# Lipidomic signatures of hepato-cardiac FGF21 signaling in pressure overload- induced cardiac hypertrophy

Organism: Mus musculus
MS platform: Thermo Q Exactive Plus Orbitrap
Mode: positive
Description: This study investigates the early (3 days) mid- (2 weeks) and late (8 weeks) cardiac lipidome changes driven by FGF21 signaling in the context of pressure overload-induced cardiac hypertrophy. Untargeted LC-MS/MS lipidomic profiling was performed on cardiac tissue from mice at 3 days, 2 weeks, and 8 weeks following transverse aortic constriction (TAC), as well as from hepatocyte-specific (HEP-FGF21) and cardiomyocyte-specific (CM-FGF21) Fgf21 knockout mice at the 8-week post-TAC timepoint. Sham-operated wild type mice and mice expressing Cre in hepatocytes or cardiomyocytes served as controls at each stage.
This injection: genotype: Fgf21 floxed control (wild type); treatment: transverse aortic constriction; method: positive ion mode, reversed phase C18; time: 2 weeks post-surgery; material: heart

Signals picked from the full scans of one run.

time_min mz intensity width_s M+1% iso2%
14.80 331.189 4.0e6 10 - -
14.80 817.608 3.0e6 6 55 -
14.80 763.601 2.8e6 8 - -
14.80 1447.961 2.7e6 10 90 -
14.83 647.503 9.6e7 10 47 11
14.83 1497.976 1.5e7 8 65 18
14.87 664.659 2.4e6 8 - -
14.90 650.521 2.8e6 9 23 -
14.94 623.503 1.2e7 9 45 -
14.94 573.487 1.2e7 9 40 8
14.94 1440.988 1.2e7 6 85 40
14.94 1491.002 1.2e7 9 85 -
14.94 1423.961 7.0e6 6 84 38
14.94 1473.974 6.8e6 9 89 -
14.94 1414.972 2.4e6 9 - -
14.98 966.752 8.8e6 8 72 -
14.98 617.512 3.9e6 10 46 -
14.98 337.272 3.3e6 13 23 -
15.01 599.503 4.3e8 8 43 -
15.01 1467.003 2.0e8 8 90 44
15.01 1449.977 1.2e8 8 90 44
15.04 916.737 4.4e6 13 64 -
15.04 940.737 3.1e6 6 64 -
15.08 882.731 5.9e7 8 66 -
15.08 942.753 3.0e7 8 67 -
15.08 625.518 2.5e7 8 42 -
15.08 1493.017 1.8e7 8 79 -
15.08 1475.991 1.3e7 8 91 -
15.08 942.730 5.7e6 8 69 22
15.08 984.801 4.0e6 8 71 -
15.08 197.080 4.0e6 8 - -
15.08 1012.831 3.4e6 6 79 -
15.11 992.768 4.0e7 6 72 -
15.11 1034.816 6.1e6 6 78 -
15.11 1063.850 3.3e6 10 - -
15.11 1020.799 3.1e6 8 78 -
15.15 623.502 3.7e6 15 44 -
15.15 1018.784 2.5e6 9 74 -
15.18 1443.004 5.5e6 11 86 40
15.18 816.707 5.3e6 9 51 -
15.18 1425.977 3.4e6 11 85 38
15.18 573.487 3.4e6 9 37 -
15.22 601.516 1.3e8 9 39 8
15.22 1469.019 1.1e8 9 88 42
15.22 1451.992 6.9e7 9 88 41
15.22 918.753 4.2e7 15 65 -
15.22 994.784 3.0e7 6 67 -
15.22 918.732 7.6e6 6 63 -
15.22 960.801 4.9e6 15 68 -
15.22 994.758 4.1e6 11 76 -
15.22 893.721 3.1e6 11 - -
15.22 840.707 2.9e6 6 56 -
15.22 575.503 2.8e6 9 40 -
15.22 1036.832 2.6e6 6 83 -
15.26 968.768 2.6e7 6 69 -
15.26 627.534 2.3e7 9 44 10
15.26 1478.006 1.4e7 11 95 46
15.26 1495.033 1.3e7 11 76 31
15.26 842.723 1.0e7 9 54 15
15.26 968.744 4.0e6 6 79 -
15.26 866.722 2.6e6 15 58 84
15.26 1038.845 2.5e6 9 - -
15.26 1064.862 2.2e6 6 79 -
15.29 868.738 2.0e7 8 62 18
15.29 892.738 1.9e7 8 60 20
15.29 910.785 3.1e6 8 63 -
15.29 934.784 3.0e6 8 71 -
15.29 1020.800 2.2e6 12 75 -
15.33 894.753 1.1e8 8 59 17
15.33 1014.847 1.3e7 6 74 -
15.33 936.801 1.2e7 8 61 22
15.33 964.830 1.1e7 10 - -
15.33 978.847 5.4e6 8 - -
15.33 1000.831 2.4e6 6 75 -
15.36 944.764 1.8e8 6 52 5
15.36 986.816 1.5e7 6 73 -
15.36 1028.862 7.3e6 6 77 -
15.36 973.802 5.3e6 8 - -
15.36 986.791 2.6e6 6 66 -
15.40 880.711 1.2e8 8 40 17
15.40 863.691 5.5e7 8 63 -
15.40 968.768 4.7e7 6 70 -
15.40 994.784 2.7e7 8 73 -
15.40 197.080 1.3e7 8 - -
15.40 922.763 1.1e7 8 65 -
15.40 950.795 4.4e6 8 70 30
15.40 1010.816 4.0e6 15 74 -
15.40 994.760 3.8e6 6 71 -
15.40 964.808 3.1e6 8 70 -
15.40 907.729 2.2e6 10 - -
15.43 1445.019 4.3e6 10 89 37
15.46 946.781 1.2e8 6 - -
15.46 601.518 7.0e7 10 42 8
15.46 1471.034 3.1e7 10 89 40
15.46 1454.007 2.0e7 10 87 37
15.46 988.831 1.3e7 8 71 -
15.46 1016.862 1.2e7 6 75 28
15.46 948.771 7.5e6 10 22 -
15.46 1030.878 6.8e6 6 66 27
15.46 792.707 5.2e6 8 56 -
15.46 975.818 4.7e6 10 50 -
15.46 906.754 4.2e6 8 65 -
15.46 575.503 3.6e6 8 39 -
15.46 932.769 3.1e6 10 67 -
15.46 1427.991 2.7e6 10 92 43
15.46 1002.847 2.4e6 8 78 -
15.46 988.805 2.2e6 12 78 -
15.50 970.783 3.3e7 15 70 -
15.50 996.800 2.0e7 8 71 -
15.50 962.816 9.3e6 6 78 -
15.50 1480.023 7.9e6 8 90 42
15.50 818.723 7.5e6 8 54 14
15.50 629.550 6.4e6 8 46 8
15.50 1497.049 4.6e6 8 77 26
15.50 895.737 4.1e6 8 - -
15.50 996.774 3.1e6 10 77 -
15.50 1012.831 3.0e6 18 64 -
15.53 844.738 5.2e7 8 58 16
15.53 886.786 6.0e6 8 62 -
15.53 970.761 5.8e6 6 72 -
15.53 914.815 4.9e6 8 62 23
15.53 920.747 4.9e6 18 - -
15.53 896.750 4.1e6 20 - -
15.53 944.746 3.8e6 6 - -
15.53 856.739 2.3e6 14 55 -
15.57 896.765 6.3e8 6 57 12
15.57 870.754 9.7e7 10 59 19
15.57 966.847 3.7e7 6 68 23
15.57 938.816 3.2e7 6 68 25
15.57 980.862 1.8e7 6 68 24
15.57 868.739 1.5e7 8 58 -
15.57 925.802 1.0e7 8 29 -
15.57 966.822 8.1e6 6 70 27
15.57 938.793 7.3e6 6 70 -
15.57 912.800 7.3e6 8 59 -
15.57 952.831 6.1e6 6 66 -
15.57 937.798 4.1e6 8 - -
15.57 980.836 3.3e6 6 65 20
15.57 901.724 2.9e6 6 - -
15.57 910.784 2.4e6 8 62 -
15.57 871.740 2.3e6 10 - -
15.60 946.762 2.5e7 12 83 -
15.60 921.752 9.6e6 10 - -
15.63 920.768 2.6e8 6 63 -
15.63 946.779 2.6e8 8 47 -
15.63 990.847 1.7e7 12 70 -
15.63 1016.862 1.7e7 8 75 -
15.63 988.831 1.4e7 8 69 -
15.63 962.815 1.4e7 8 72 -
15.63 1030.878 8.7e6 8 74 -
15.63 1004.862 8.0e6 8 73 -
15.63 949.770 3.3e6 6 - -
15.63 1016.836 2.6e6 8 73 -
15.63 1002.847 2.5e6 8 68 49
15.63 988.807 2.3e6 8 87 -
15.63 925.724 2.2e6 8 - -
15.67 972.799 1.9e7 8 67 -
15.67 577.519 4.3e6 10 40 8
15.67 972.775 3.1e6 8 70 -
15.67 1447.035 3.0e6 10 86 41
15.67 1014.847 2.2e6 8 77 -
15.70 884.770 1.6e7 8 60 17
15.70 858.755 1.0e7 8 63 17
15.70 1022.816 4.6e6 6 - -
15.70 603.535 3.0e6 10 44 9
15.70 1474.053 2.6e6 10 46 -
15.74 922.783 2.2e8 8 61 20
15.74 948.798 1.1e8 8 68 28
15.74 949.783 2.0e7 6 49 12
15.74 964.831 1.6e7 8 65 -
15.74 992.862 1.5e7 8 67 23
15.74 1018.878 1.1e7 8 74 24
15.74 1006.878 9.3e6 8 62 -
15.74 1032.894 6.7e6 8 69 -
15.74 998.815 5.8e6 18 69 -
15.74 908.770 5.6e6 8 72 -
15.74 977.835 3.1e6 8 95 -
15.74 990.822 2.4e6 16 - -
15.77 934.785 6.9e6 6 64 -
15.77 794.724 4.8e6 8 53 -
15.77 897.753 3.7e6 20 - -
15.77 960.800 3.4e6 8 73 -
15.81 846.753 1.3e8 8 51 14
15.81 820.739 4.3e7 6 56 15
15.81 888.801 1.1e7 8 - -
15.81 930.846 6.0e6 10 - -
15.81 1024.831 3.3e6 14 73 -
15.81 890.817 3.2e6 6 - -
15.84 872.769 5.4e8 6 58 18
15.84 942.846 2.9e7 6 62 22
15.84 914.815 2.3e7 8 64 -
15.84 956.863 1.2e7 8 67 18
15.84 940.809 5.9e6 8 72 -
15.84 903.740 5.3e6 6 52 -
15.84 913.794 5.0e6 8 48 -
15.84 928.829 3.9e6 8 - -
15.84 877.725 2.8e6 6 68 -
15.87 898.777 8.7e8 6 57 11
15.87 968.863 4.3e7 6 65 25
15.87 940.832 2.9e7 6 67 19
15.87 982.878 1.7e7 8 68 27
15.87 922.762 1.2e7 10 62 -
15.87 968.837 9.7e6 6 67 35
15.87 939.813 6.1e6 8 - -
15.87 954.847 5.5e6 6 68 31
15.87 982.852 2.9e6 6 60 18
15.87 996.858 2.4e6 8 69 -
15.90 922.782 2.1e8 6 53 -
15.90 896.771 9.7e7 6 63 -
15.90 948.798 9.6e7 8 71 -
15.90 948.778 1.6e7 8 - -
15.90 992.862 1.4e7 14 71 9
15.90 966.847 1.2e7 14 - -
15.90 964.832 1.1e7 8 70 -
15.90 1006.878 7.4e6 8 72 -
15.90 974.792 6.5e6 6 72 -
15.90 938.816 5.0e6 8 - -
15.94 974.815 3.9e7 6 74 -
15.94 990.847 9.1e6 6 67 26
15.94 1018.878 6.6e6 8 66 -
15.94 1032.894 4.8e6 8 75 -
15.94 1016.863 3.8e6 12 66 -
15.94 1044.894 2.5e6 8 82 -
15.97 860.770 2.0e7 8 60 18
15.97 834.755 6.2e6 6 57 15
15.97 1000.831 4.6e6 12 71 -
16.01 924.798 1.2e8 14 55 -
16.01 950.812 6.1e7 10 72 27
16.01 886.786 3.0e7 6 64 19
16.01 912.801 2.0e7 8 69 -
16.01 950.790 9.4e6 14 90 45
16.01 994.877 9.3e6 12 67 -
16.01 967.851 7.9e6 14 - -
16.01 1008.894 6.0e6 12 74 -
16.01 1020.893 5.6e6 10 67 -
16.01 1034.908 3.9e6 10 74 -
16.01 899.770 3.7e6 8 - -
16.01 1026.847 3.1e6 8 70 -
16.04 976.830 2.8e7 10 71 30
16.04 906.791 9.0e6 6 65 -
16.04 936.801 8.7e6 10 64 -
16.04 910.786 5.8e6 8 66 31
16.04 976.808 4.0e6 8 75 -
16.04 932.806 3.0e6 8 - -
16.04 962.816 2.8e6 8 71 -
16.04 1046.910 2.4e6 16 70 -
16.04 369.351 2.3e6 8 - -
16.08 822.755 4.0e7 8 55 15
16.08 796.739 8.9e6 8 52 -
16.08 925.780 4.6e6 18 - -
16.08 864.801 3.8e6 8 63 -
16.11 874.783 8.5e8 8 57 17
16.11 900.793 7.0e8 6 40 15
16.11 848.770 2.2e8 8 57 17
16.11 901.784 5.2e7 12 59 8
16.11 944.862 3.6e7 8 66 23
16.11 916.831 3.1e7 8 61 -
16.11 958.878 1.5e7 8 69 20
16.11 601.519 9.1e6 8 44 -
16.11 890.816 8.2e6 8 61 -
16.11 575.503 5.4e6 8 37 -
16.11 930.847 4.8e6 8 53 -
16.11 942.824 4.4e6 8 69 -
16.11 916.810 4.3e6 6 - -
16.11 932.863 4.1e6 8 64 -
16.11 905.756 3.4e6 14 81 26
16.11 957.866 3.1e6 10 - -
16.11 879.741 2.9e6 8 - -
16.11 984.867 2.3e6 12 64 29
16.11 958.852 2.2e6 10 - -
16.14 926.814 1.7e8 8 67 26
16.14 927.798 4.0e7 10 - -
16.14 970.878 3.1e7 8 69 23
16.14 942.847 2.2e7 10 70 32
16.14 996.894 1.6e7 8 67 -
16.14 984.894 1.3e7 10 67 24
16.14 968.863 1.1e7 8 70 55
16.14 1010.910 6.7e6 8 75 -
16.14 929.804 2.9e6 8 - -
16.14 931.770 2.4e6 10 61 -
16.18 950.815 6.2e7 8 72 12
16.18 976.831 3.8e7 8 69 -
16.18 950.795 1.1e7 8 - -
16.18 951.797 1.0e7 8 70 -
16.18 976.807 7.9e6 8 69 -
16.18 992.863 5.1e6 6 - -
16.18 1034.910 2.9e6 6 - -
16.18 938.816 2.7e6 26 77 -
16.21 1002.847 1.0e7 8 76 -
16.21 836.771 5.4e6 6 60 -
16.21 994.878 5.2e6 13 67 54
16.21 1020.894 4.3e6 10 - -
16.21 966.847 3.2e6 6 - -
16.24 888.800 4.2e7 8 59 19
16.24 914.817 2.8e7 6 66 -
16.24 862.786 1.9e7 8 59 18
16.28 952.829 3.7e7 13 67 -
16.28 978.845 2.4e7 10 74 29
16.28 940.832 6.9e6 8 65 -
16.28 1022.909 4.1e6 10 68 -
16.28 1036.925 2.9e6 10 74 -
16.28 859.795 2.5e6 10 - -
16.28 1048.925 2.3e6 8 74 -
16.31 908.806 1.1e7 6 - -
16.31 934.821 3.8e6 8 70 -
16.31 964.832 2.9e6 14 - -
16.35 850.786 1.2e8 6 59 17
16.35 920.862 8.3e6 6 64 -
16.35 892.833 7.3e6 6 60 25
16.35 577.518 6.2e6 6 40 -
16.35 934.878 4.0e6 6 65 21
16.35 551.503 2.3e6 6 - -
16.38 902.813 3.5e8 8 55 18
16.38 928.825 2.5e8 8 36 16
16.38 876.799 2.4e8 8 58 17
16.38 929.814 4.0e7 10 - -
16.38 972.893 2.2e7 8 68 22
16.38 824.771 1.9e7 6 55 -
16.38 998.910 1.7e7 8 70 -
16.38 946.878 1.6e7 8 62 19
16.38 944.863 1.6e7 8 66 14
16.38 918.848 1.4e7 8 62 -
16.38 986.909 1.0e7 8 71 26
16.38 960.894 7.7e6 8 65 25
16.38 1012.925 7.4e6 10 75 29
16.38 603.534 4.2e6 8 41 -
16.38 931.818 2.9e6 8 - -
16.38 944.840 2.7e6 8 - -
16.38 998.883 2.6e6 8 62 60
16.38 907.772 2.5e6 8 68 -
16.38 933.787 2.4e6 10 88 -
16.38 918.826 2.3e6 10 - -
16.41 954.846 5.3e7 8 65 23
16.41 970.879 1.2e7 10 72 27
16.41 954.824 1.1e7 8 71 20
16.41 1024.925 3.3e6 12 72 -
16.41 910.821 2.9e6 8 76 -
16.41 884.807 2.8e6 8 - -
16.41 1038.940 2.3e6 17 74 -
16.45 1004.863 9.4e6 8 75 -
16.45 1020.895 2.3e6 10 - -
16.48 890.817 1.3e7 6 62 -
16.48 980.862 1.1e7 11 67 -
16.48 864.802 5.4e6 8 61 -
16.48 1022.910 2.6e6 11 67 -
16.52 916.832 1.8e7 9 65 -
16.52 942.848 1.2e7 9 70 -
16.52 860.807 8.3e6 9 - -
16.55 886.823 3.9e6 9 63 -
16.55 968.863 2.3e6 9 - -
16.59 936.837 4.7e6 6 70 -
16.63 904.831 1.3e8 8 62 21
16.63 930.843 1.2e8 6 57 21
16.63 956.862 7.0e7 6 68 24
16.63 878.817 6.3e7 6 60 19
16.63 956.842 1.5e7 8 88 29
16.63 852.801 1.1e7 6 61 -
16.63 946.879 9.8e6 8 62 -
16.63 972.894 9.8e6 8 66 11
16.63 974.908 9.8e6 8 63 19
16.63 1000.925 8.7e6 8 65 -
16.63 1014.940 5.8e6 11 73 26
16.63 988.925 5.6e6 8 70 24
16.63 920.864 4.7e6 8 65 24
16.63 962.852 2.5e6 6 70 -
16.63 962.909 2.2e6 8 79 29
16.66 982.877 1.7e7 8 71 26
16.66 998.910 5.8e6 8 70 19
16.66 1026.941 5.2e6 11 71 -
16.66 1040.957 3.6e6 8 70 30
16.66 982.853 3.1e6 11 - -
16.69 1007.882 4.5e6 8 76 -
16.69 1032.894 2.6e6 8 80 -
16.77 944.864 7.7e6 9 70 -
16.77 918.848 6.5e6 9 64 -
16.77 970.879 4.6e6 9 69 -
16.77 862.822 4.5e6 6 61 -
16.77 892.833 3.7e6 6 58 -
16.80 888.838 3.1e6 6 65 -
16.84 964.869 3.3e6 6 70 -
16.87 932.863 4.0e7 9 67 23
16.87 958.878 3.3e7 9 71 29
16.87 984.894 2.4e7 9 72 28
16.87 906.848 1.9e7 9 63 -
16.87 974.910 5.2e6 9 70 -
16.87 1000.926 5.2e6 9 70 -
16.87 1002.939 4.8e6 9 65 22
16.87 1028.956 4.0e6 9 71 -
16.87 1016.957 3.5e6 9 73 23
16.87 1026.942 3.3e6 10 74 -
16.87 1042.973 3.3e6 9 71 -
16.87 880.833 3.0e6 6 - -
16.87 1054.973 2.6e6 10 73 -
16.87 948.895 2.6e6 9 70 -
17.00 972.895 3.8e6 7 70 -
17.00 946.880 2.9e6 9 65 -
17.03 916.869 2.9e6 7 67 -
17.03 890.854 2.6e6 7 - -
17.09 986.910 9.6e6 9 72 30
17.09 1012.926 4.1e6 7 72 -
